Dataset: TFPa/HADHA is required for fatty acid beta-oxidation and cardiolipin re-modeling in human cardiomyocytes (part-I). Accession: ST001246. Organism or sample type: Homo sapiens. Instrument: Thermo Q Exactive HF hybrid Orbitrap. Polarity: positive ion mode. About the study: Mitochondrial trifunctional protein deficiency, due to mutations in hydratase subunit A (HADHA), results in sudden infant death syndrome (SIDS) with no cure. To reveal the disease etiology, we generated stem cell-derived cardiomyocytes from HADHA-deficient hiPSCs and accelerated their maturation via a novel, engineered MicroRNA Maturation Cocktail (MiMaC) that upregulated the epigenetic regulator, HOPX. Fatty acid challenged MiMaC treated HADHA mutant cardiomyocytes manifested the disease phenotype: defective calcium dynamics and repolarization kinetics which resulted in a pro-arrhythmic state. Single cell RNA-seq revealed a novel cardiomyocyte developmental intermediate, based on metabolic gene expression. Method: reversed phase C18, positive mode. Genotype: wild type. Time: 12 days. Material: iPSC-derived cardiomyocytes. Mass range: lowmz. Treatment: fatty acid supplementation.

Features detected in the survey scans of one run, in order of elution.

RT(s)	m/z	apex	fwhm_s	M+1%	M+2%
355	679.5469	4.6e5	4	-	-
355	304.2090	4.5e5	3	-	-
355	484.2825	4.5e5	3	-	-
355	189.9111	3.2e5	4	-	-
355	767.5768	2.9e5	5	-	-
355	758.2652	2.5e5	1	-	-
355	190.1568	2.4e5	3	-	-
356	864.6476	1.7e6	5	50	12
356	731.5692	5.7e5	3	-	-
356	706.5652	2.9e5	4	-	-
356	634.5404	3.5e5	4	-	-
357	190.6466	2.1e6	4	-	-
357	775.5437	1.8e6	6	-	-
357	190.6521	1.3e6	4	12	-
357	190.8973	9.5e5	4	-	-
357	190.9029	5.8e5	4	-	-
357	638.6554	5.4e5	4	49	-
357	756.8454	3.1e5	2	-	-
357	774.0928	3.1e5	2	-	-
357	768.4187	3.0e5	3	-	-
357	393.2902	2.9e5	5	-	-
357	782.6239	2.8e5	6	-	-
357	195.1227	2.8e5	3	-	-
357	182.1368	2.3e5	4	-	-
357	191.1485	2.1e5	3	-	-
358	436.3420	5.3e5	3	-	-
358	352.2482	4.1e5	3	-	-
358	660.5562	3.2e5	3	33	-
358	820.6211	3.1e5	3	-	-
358	800.5555	7.1e5	3	47	-
358	304.2128	4.4e5	6	-	-
358	806.6385	2.8e5	4	-	-
358	750.5395	9.6e5	3	45	-
358	726.5407	2.1e5	2	-	-
359	413.2663	3.7e5	3	-	-
359	787.1005	3.7e5	4	-	-
359	198.1768	2.9e5	2	-	-
359	798.0928	4.6e5	2	-	-
359	202.9136	3.1e5	4	-	-
359	202.9191	2.2e5	3	-	-
359	338.2324	2.1e5	3	-	-
360	131.1624	2.2e6	8	-	-
360	807.6340	4.3e5	3	58	-
360	822.1234	3.1e5	3	-	-
360	734.6041	2.6e5	6	-	-
360	166.0975	4.1e5	3	-	-
360	878.5839	3.1e5	4	-	-
361	799.6028	1.8e6	4	83	-
361	811.0996	1.6e6	4	21	-
361	184.0733	8.8e5	4	-	-
361	782.5689	5.7e5	6	-	-
361	756.5801	4.4e5	3	-	-
361	793.6323	3.0e5	4	-	-
361	879.5881	2.8e5	4	-	-
361	840.5719	2.7e5	6	-	-
361	124.9998	2.6e5	2	-	-
361	868.5582	2.5e5	5	-	-
361	759.5739	2.3e5	6	-	-
361	197.4012	2.0e6	4	-	-
361	818.5933	1.6e6	5	57	-
361	197.4071	1.3e6	4	-	-
361	135.0838	5.7e5	34	-	-
361	816.3851	4.6e5	3	-	-
361	826.5714	4.4e5	7	61	-
361	762.2405	4.4e5	3	-	-
361	1194.4168	2.9e5	2	-	-
362	1193.9113	4.8e5	2	-	-
362	781.5969	2.9e5	3	-	-
363	792.6278	1.9e6	4	-	-
363	766.5730	4.7e5	5	-	-
363	558.5094	3.2e5	4	-	-
364	131.1624	2.1e6	6	-	-
364	782.5662	3.9e5	11	-	-
364	170.0964	3.4e5	3	-	-
364	214.1008	8.1e5	7	-	-
364	596.6089	3.1e5	3	-	-
364	638.6554	9.1e5	4	60	-
365	864.6479	1.4e6	3	45	-
365	844.6081	8.3e5	6	69	-
365	230.1402	4.1e5	32	-	-
365	652.6724	3.6e5	4	-	-
365	716.5586	3.4e5	3	-	-
365	832.6530	3.2e5	6	-	-
365	790.5581	3.1e5	5	-	-
365	573.5333	2.6e5	2	-	-
365	199.1429	2.2e5	4	-	-
365	203.6602	2.0e5	3	-	-
365	550.6291	1.6e5	3	-	-
365	792.5514	2.3e6	3	47	14
365	838.6316	2.2e6	3	50	-
365	836.6140	2.1e6	5	57	-
365	663.4536	5.8e5	12	-	-
365	840.5482	4.0e5	2	-	-
365	139.1230	3.9e5	26	-	-
365	203.6545	3.5e5	3	-	-
365	822.5984	3.1e5	4	74	-
365	826.6325	3.0e5	4	-	-
365	1074.3060	3.0e5	2	-	-
365	1072.3053	2.8e5	2	-	-
365	680.4803	2.7e5	5	-	-
365	774.5414	2.7e5	2	-	-
365	735.5725	2.5e5	4	-	-
365	192.6392	2.1e5	2	-	-
365	720.5880	2.0e5	3	-	-
365	760.6220	1.9e5	4	-	-
365	785.5880	1.8e5	3	-	-
365	794.6028	1.7e5	3	-	-
366	214.0705	2.3e5	4	-	-
366	130.1634	2.0e5	4	-	-
367	214.1006	8.8e5	7	-	-
367	214.0740	4.2e5	11	-	-
367	617.5138	1.9e5	4	-	-
367	447.3470	2.4e5	22	-	-
367	186.0536	1.8e5	8	-	-
368	129.1022	5.4e5	26	-	-
368	655.4697	4.3e5	3	40	-
368	718.6343	2.3e5	3	62	-
368	435.3219	2.0e5	5	-	-
368	761.6525	1.4e6	5	44	-
368	156.1131	1.4e6	25	-	-
368	662.5687	6.9e5	8	46	-
368	820.6201	5.0e5	5	79	-
368	524.5404	3.6e5	4	52	-
368	313.2737	3.3e5	5	-	-
368	124.0870	3.1e5	12	-	-
368	704.6184	2.2e5	4	32	-
368	130.1647	2.0e5	7	-	-
368	783.5715	2.0e5	8	-	-
368	590.4835	1.8e5	4	-	-
368	840.5736	1.8e5	4	68	-
368	764.5174	7.3e5	3	49	-
368	686.5716	4.5e5	8	63	-
368	776.6162	2.6e5	5	47	-
368	213.2312	2.0e5	4	-	-
369	691.5269	2.6e5	3	-	-
369	783.6350	2.5e5	3	55	-
369	579.5343	2.0e5	3	-	-
369	778.5735	7.1e5	5	54	-
369	826.6597	4.6e5	6	13	-
369	787.6679	4.5e5	6	27	-
369	845.6183	3.5e5	5	-	-
369	819.5986	3.0e5	4	-	-
369	800.5561	2.4e5	3	-	-
369	837.6836	2.0e5	5	-	-
369	692.5274	2.0e5	2	-	-
369	604.5067	1.9e5	4	-	-
369	890.6633	1.9e5	4	40	-
369	866.6831	1.8e5	2	37	-
370	610.5876	9.5e5	4	45	-
370	1154.0751	7.9e5	4	77	29
370	653.6554	7.8e5	4	54	-
370	589.4804	4.3e5	8	-	-
370	846.6349	4.2e5	4	44	-
370	667.6711	4.0e5	4	52	-
370	414.2694	2.8e5	8	-	-
370	684.2029	2.2e5	3	70	-
370	624.6041	2.1e5	2	61	-
370	751.5609	1.9e5	3	-	-
370	665.5114	1.6e6	4	45	12
370	688.5869	2.4e5	4	61	-
370	763.6597	2.2e5	4	-	-
370	226.2166	2.0e5	8	-	-
370	196.1590	1.6e5	6	-	-
371	584.5247	7.0e5	8	-	-
372	796.6214	2.3e6	5	53	-
372	236.1676	9.7e5	27	-	-
372	129.1022	6.1e5	5	-	-
372	778.6169	4.5e5	4	45	-
372	681.4850	2.5e5	4	-	-
372	585.5280	3.2e5	6	-	-
372	756.6336	2.9e5	4	54	-
372	279.1411	2.8e5	28	-	-
372	717.5627	1.7e5	5	-	-
372	186.6390	4.7e5	4	-	-
372	605.5500	4.6e5	4	-	-
372	186.6443	2.9e5	3	-	-
372	186.8898	2.2e5	3	-	-
372	680.4810	2.0e5	4	-	-
372	759.6374	1.8e5	3	-	-
373	214.1017	8.8e5	6	-	-
373	210.0583	2.7e5	12	-	-
373	419.3155	2.5e5	13	-	-
373	142.0040	2.0e5	10	-	-
374	131.1624	2.3e6	15	-	-
374	776.5565	1.9e6	5	49	-
374	773.6552	1.1e6	3	50	6
374	790.5304	7.0e5	6	43	-
374	784.5850	5.0e5	4	43	-
374	393.2903	3.9e5	14	-	-
374	716.5589	3.7e5	4	-	-
374	637.6607	2.7e5	4	60	-
374	606.5536	2.6e5	3	-	-
374	184.0734	1.7e5	3	-	-
374	813.6843	1.2e6	4	49	-
374	575.5033	6.1e5	4	49	-
374	135.0838	5.1e5	12	-	-
374	313.2736	4.4e5	4	-	-
374	822.6002	4.4e5	4	53	-
374	532.4392	3.8e5	11	-	-
374	821.6515	2.4e5	4	-	-
374	572.5379	2.1e5	4	-	-
375	853.6773	5.7e5	4	75	24
375	805.6793	4.4e5	4	53	-
375	337.2738	3.1e5	4	18	-
375	279.1451	2.8e5	10	-	-
375	862.6291	2.3e5	3	34	-
375	196.1592	1.8e5	20	-	-
376	825.6560	1.6e6	5	28	8
376	638.5735	9.9e5	4	46	-
376	768.5879	6.9e5	4	46	-
376	631.4696	6.5e5	4	37	-
376	794.5671	4.3e5	4	68	-
376	680.6191	3.9e5	4	48	-
376	694.6347	3.4e5	4	60	-
376	124.0870	3.1e5	6	-	-
376	798.5382	2.6e5	5	50	-
376	666.6033	2.0e5	2	-	-
376	214.9534	1.8e5	14	-	-
376	371.3157	1.8e5	3	-	-
376	830.6474	4.0e5	5	63	21
376	846.6355	3.8e5	4	60	-
376	614.5480	2.4e5	4	45	-
376	214.0673	1.8e5	4	-	-
376	129.1023	6.4e5	32	-	-
376	592.5666	4.2e5	5	44	-
377	437.3457	2.7e5	10	-	-
377	130.1530	1.7e5	3	-	-
377	816.5486	2.1e5	4	-	-
378	750.5578	2.6e5	19	-	-
378	640.5645	1.8e5	3	32	-
378	618.5819	1.7e5	4	37	-
379	664.5898	5.9e5	4	50	-
379	657.4861	2.8e5	4	68	16
379	720.6507	2.6e5	3	-	-
379	464.3735	2.5e5	19	39	-
379	601.5192	2.3e5	5	-	-
379	225.2093	2.2e5	5	-	-
379	706.6348	2.1e5	4	50	-
379	216.9228	2.0e5	4	-	-
379	436.3419	1.0e6	19	-	-
379	214.1015	8.8e5	8	-	-
379	214.1053	4.1e5	7	-	-
379	757.5928	2.5e5	4	-	-
379	214.1452	1.7e5	3	-	-
380	338.3418	2.1e5	8	-	-
380	663.5672	3.0e5	4	-	-
380	152.0473	2.8e5	143	-	-
380	130.1643	2.2e5	12	-	-
380	196.1797	1.7e5	4	-	-
381	794.6036	6.5e5	5	52	-
381	802.6336	1.9e5	5	30	-
381	799.6725	1.7e5	2	-	-
381	848.6526	3.3e5	4	42	-
381	493.4082	2.5e5	12	-	-
381	198.1768	2.3e5	5	-	-
381	187.1520	2.2e5	4	-	-
382	825.5577	5.2e5	6	-	-
382	124.0870	3.2e5	7	-	-
383	1156.7687	1.5e6	4	65	26
383	862.6301	6.9e5	4	51	-
383	644.5977	3.7e5	4	50	-
383	758.5687	1.8e5	4	42	-
383	824.5539	9.9e5	6	-	-
383	1134.7873	5.3e5	4	70	37
383	866.6638	5.1e5	5	72	13
383	799.6376	4.2e5	12	-	-
383	195.1441	2.0e5	4	-	-
383	1108.7701	2.0e5	4	-	-
384	638.6557	1.7e6	4	46	-
384	1152.1083	1.0e6	4	-	-
384	1130.7542	6.4e5	4	61	30
384	776.5567	5.9e5	5	65	-
384	623.6197	5.4e5	5	29	-
384	566.6222	2.4e5	3	-	-
384	797.6231	2.2e5	6	-	-
384	282.2805	2.3e5	5	-	-
384	310.3123	2.0e5	4	-	-
385	609.6040	1.6e6	4	-	-
385	1130.1254	1.1e6	4	97	37
385	141.3888	9.0e5	4	-	-
385	624.6418	7.0e5	4	40	-
385	141.3924	5.8e5	4	-	-
385	141.6396	3.6e5	4	-	-
385	141.6431	2.4e5	4	-	-
385	882.5132	2.3e5	4	76	-
385	680.7031	1.9e5	4	46	-
385	1153.1107	6.3e5	4	45	-
385	603.5222	3.3e5	4	59	-
385	796.6192	3.2e5	6	-	-
385	371.2403	3.2e5	18	-	-
385	640.6624	1.8e5	4	-	-
386	798.5387	1.7e5	3	-	-
386	212.0742	3.3e5	31	-	-
387	214.1011	7.4e5	5	-	-
387	135.0838	5.2e5	11	-	-
387	149.0195	2.9e5	4	-	-
387	216.9227	2.4e5	5	-	-
387	214.0704	2.3e5	3	-	-
388	435.3218	2.8e5	6	-	-
388	130.1648	2.0e5	6	-	-
388	214.9532	2.0e5	3	-	-
388	213.2312	1.9e5	3	-	-
388	726.5410	1.2e6	4	42	10
388	667.5272	8.1e5	4	49	16
388	804.5874	5.4e5	4	47	-
388	748.5228	5.0e5	4	46	-
388	317.1148	3.8e5	8	14	-
388	826.5684	1.9e5	4	64	-
388	491.4436	1.8e5	4	50	-
388	537.3947	1.7e5	7	-	-
388	432.2380	1.7e5	4	-	-
388	413.2661	1.8e6	7	27	-
388	783.6089	8.0e5	4	30	-
388	226.9513	2.0e5	7	-	-
389	214.1019	1.1e6	4	-	-
389	323.1966	3.9e5	8	-	-
389	214.0326	2.0e5	2	-	-
389	662.5718	6.7e5	4	49	-
389	188.0548	4.5e5	29	-	-
389	338.2326	3.8e5	9	-	-
389	464.3733	2.8e5	6	40	-
389	211.1935	2.3e5	7	-	-
389	225.2092	2.1e5	6	-	-
389	303.1469	1.7e5	5	-	-
390	774.5380	5.9e5	4	54	-
390	994.7176	2.9e5	3	69	-
390	493.4080	2.8e5	4	-	-
390	750.5594	2.1e5	3	-	-
390	546.4882	2.3e5	4	27	-
390	568.5667	2.0e5	4	-	-
391	130.1613	3.9e5	14	-	-
391	125.1074	3.6e5	47	-	-
391	752.5566	2.2e6	5	47	-
391	837.6729	2.2e6	6	-	-
391	800.6529	1.1e6	4	42	12
391	761.5886	3.9e5	7	-	-
391	138.0913	2.7e5	10	-	-
391	850.6719	2.7e5	4	50	-
391	733.5853	2.7e5	5	-	-
391	828.6923	2.0e5	3	-	-
391	786.5995	1.9e5	6	-	-
392	142.0039	2.8e5	8	-	-
392	836.1682	7.0e5	6	26	-
392	820.5830	5.4e5	6	-	-
392	866.6610	2.1e5	4	-	-
392	851.6374	5.2e5	6	-	-
392	806.6058	4.0e5	4	-	-
392	833.1596	1.8e5	2	-	-
392	734.5691	1.7e5	8	-	-
393	203.4174	1.7e6	5	14	-
393	203.4236	1.0e6	5	-	-
393	203.6681	9.0e5	5	-	-
393	203.6743	5.5e5	4	-	-
393	820.1096	3.0e5	3	-	-
393	768.5905	2.0e5	3	-	-
393	864.6434	1.8e5	2	-	-
393	786.0475	1.8e5	2	-	-
393	756.5898	1.2e6	9	53	-
393	184.0734	1.1e6	5	-	-
393	124.9999	2.6e5	3	-	-
393	972.7351	2.4e5	3	34	-
393	842.8051	1.9e5	3	-	-
393	368.2703	1.8e5	3	-	-
393	824.6132	1.6e5	4	-	-
394	706.5747	8.6e5	4	63	-
394	196.9136	6.1e5	4	-	-
394	838.6754	5.8e5	6	-	-
394	196.9194	4.0e5	4	-	-
394	124.0870	3.8e5	17	-	-
394	821.5852	3.0e5	3	-	-
394	197.1646	2.9e5	4	-	-
394	304.2101	2.8e5	5	-	-
394	807.6095	2.7e5	4	-	-
394	852.6421	2.6e5	7	81	-
394	226.2166	2.5e5	3	-	-
394	758.5674	1.8e5	7	-	-
394	877.6389	1.8e5	4	-	-
395	903.6533	3.4e5	6	49	-
395	825.6216	2.7e5	3	-	-
395	822.6586	6.7e5	4	100	-
395	214.0740	3.6e5	11	-	-
395	893.6238	3.2e5	4	-	-
396	810.1527	3.6e5	2	-	-
396	214.1016	9.3e5	20	-	-
396	838.6294	7.4e5	4	39	-
396	839.7001	3.4e5	6	50	-
396	894.6271	2.9e5	3	54	-
397	662.5717	1.2e6	4	47	14
397	618.5462	3.6e5	5	51	-
397	812.6142	2.9e5	4	-	-
397	867.6090	2.5e5	3	-	-
397	667.5273	1.0e6	4	45	-
397	779.5760	1.9e5	2	-	-
397	149.0164	1.9e5	5	-	-
397	754.5715	1.8e5	3	-	-
398	361.2737	3.9e5	4	14	-
398	623.5013	3.1e5	4	49	-
398	581.5891	2.4e5	4	-	-
398	130.1532	1.8e5	2	-	-
398	641.5118	1.7e5	3	-	-
